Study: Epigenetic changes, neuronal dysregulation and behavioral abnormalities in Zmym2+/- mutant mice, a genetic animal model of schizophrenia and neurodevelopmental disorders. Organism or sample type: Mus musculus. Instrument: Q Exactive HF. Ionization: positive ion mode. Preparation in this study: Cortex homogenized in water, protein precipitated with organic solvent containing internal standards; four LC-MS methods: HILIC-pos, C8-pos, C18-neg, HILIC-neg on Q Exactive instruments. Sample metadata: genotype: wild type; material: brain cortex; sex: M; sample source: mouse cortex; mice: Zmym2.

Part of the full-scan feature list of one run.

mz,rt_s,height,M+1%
196.170,500,9.2e5,-
242.150,500,2.7e5,-
117.074,501,9.0e5,-
132.102,501,8.1e5,8
84.044,501,6.5e5,-
114.067,501,1.4e6,-
101.071,501,4.9e5,-
100.076,502,2.1e6,-
198.186,502,1.9e6,-
102.128,502,7.9e5,-
125.071,502,2.5e5,-
247.176,502,8.2e5,7
247.178,502,3.7e5,16
134.045,503,1.8e6,-
187.108,503,7.1e5,10
165.114,503,4.6e5,-
100.076,503,2.1e6,-
198.186,503,1.8e6,-
247.172,503,1.6e6,13
118.087,503,6.5e5,-
230.096,504,6.6e5,13
206.140,505,8.6e5,-
137.071,505,6.3e5,-
184.986,505,5.0e5,-
125.987,505,2.9e5,-
118.087,505,5.8e5,-
130.050,506,1.9e6,-
133.074,506,2.3e6,-
130.050,506,1.5e6,-
249.167,506,5.8e5,-
216.086,507,5.7e5,-
207.989,507,2.8e5,-
417.201,507,2.8e5,-
152.022,507,1.4e6,-
563.241,507,5.2e5,-
678.336,507,3.4e5,-
547.268,508,2.9e5,-
432.172,508,2.5e6,12
136.048,508,1.9e6,-
416.198,508,1.2e6,-
106.114,508,5.3e5,-
87.079,508,4.9e5,-
171.030,508,3.6e5,-
285.128,508,2.9e6,14
172.031,508,2.3e6,-
301.102,508,1.7e6,-
132.508,508,4.2e5,-
694.310,509,5.7e5,-
394.215,509,5.0e5,-
72.056,509,4.6e5,-
378.236,509,2.6e5,-
264.144,509,1.5e6,-
131.648,509,4.2e5,-
234.002,509,2.7e5,-
103.807,510,5.0e5,-
276.144,510,3.7e5,-
104.410,510,3.3e5,-
208.210,510,2.9e5,-
207.207,511,2.3e6,-
103.806,511,3.1e5,-
234.002,512,4.3e5,-
106.111,512,2.5e6,-
104.409,512,4.6e5,-
101.079,512,2.6e5,-
176.103,512,6.8e5,-
218.139,513,9.0e5,-
270.202,514,3.8e5,-
100.076,514,2.0e6,-
175.108,515,8.2e5,-
90.091,515,2.8e5,-
100.076,515,2.0e6,-
133.074,516,2.5e6,-
100.076,517,2.4e6,-
238.045,517,3.2e5,-
74.096,517,2.6e6,-
198.053,517,7.6e5,-
254.019,517,4.9e5,-
161.137,517,1.9e6,-
130.050,518,1.0e6,-
276.119,518,7.5e5,-
90.055,519,1.2e6,-
118.087,519,9.1e5,-
196.170,519,9.7e5,-
198.186,519,1.9e6,-
130.050,519,9.8e5,-
134.045,519,9.7e5,-
173.092,520,2.6e5,-
134.045,521,9.5e5,-
74.097,521,2.6e6,-
148.061,521,1.6e6,-
139.988,521,3.9e5,-
104.109,521,3.4e5,-
147.077,522,1.7e6,-
196.170,522,1.0e6,-
118.087,522,9.1e5,-
133.074,522,7.8e5,-
102.128,522,5.2e5,-
184.986,522,2.2e6,8
101.071,522,3.7e5,-
145.170,522,2.7e5,-
